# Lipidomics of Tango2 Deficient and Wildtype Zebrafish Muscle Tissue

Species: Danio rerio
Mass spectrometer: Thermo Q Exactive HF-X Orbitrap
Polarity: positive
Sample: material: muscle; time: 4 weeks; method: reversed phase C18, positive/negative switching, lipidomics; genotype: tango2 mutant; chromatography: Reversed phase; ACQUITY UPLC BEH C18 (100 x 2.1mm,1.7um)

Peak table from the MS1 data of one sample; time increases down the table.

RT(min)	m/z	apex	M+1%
12.84	877.6898	1.2e7	59
12.84	818.7078	1.1e7	55
12.84	632.6347	8.0e6	40
12.84	812.7008	6.7e6	-
12.84	810.6611	5.8e6	54
12.84	974.7579	5.4e6	65
12.84	900.7083	2.5e6	44
12.84	815.6198	1.8e6	-
12.84	798.6582	1.8e6	-
12.84	218.8761	1.8e6	-
12.84	1000.7739	1.6e6	-
12.84	619.5669	1.2e6	-
12.86	944.7345	1.5e7	76
12.86	675.5929	1.5e7	47
12.86	571.4730	6.2e6	38
12.86	841.6331	6.2e6	57
12.86	930.7557	4.8e6	80
12.86	644.6355	4.3e6	-
12.86	865.6993	3.1e6	-
12.86	407.3159	3.0e6	-
12.86	929.7350	2.7e6	-
12.86	857.6071	2.6e6	53
12.86	848.7192	1.9e6	-
12.86	819.6505	1.9e6	-
12.86	541.4261	1.8e6	-
12.86	817.6550	1.6e6	-
12.86	591.4414	1.5e6	-
12.86	822.8275	1.4e6	81
12.86	278.2844	1.3e6	-
12.89	938.7247	2.0e7	70
12.89	943.6808	3.7e6	65
12.89	959.6547	2.2e6	-
12.89	697.5749	2.1e6	-
12.89	694.6716	2.1e6	39
12.89	853.7237	1.8e6	-
12.89	874.7386	1.1e6	-
12.91	988.7403	2.0e7	71
12.91	650.6452	7.3e6	48
12.91	880.7594	4.2e6	40
12.91	565.4259	3.9e6	46
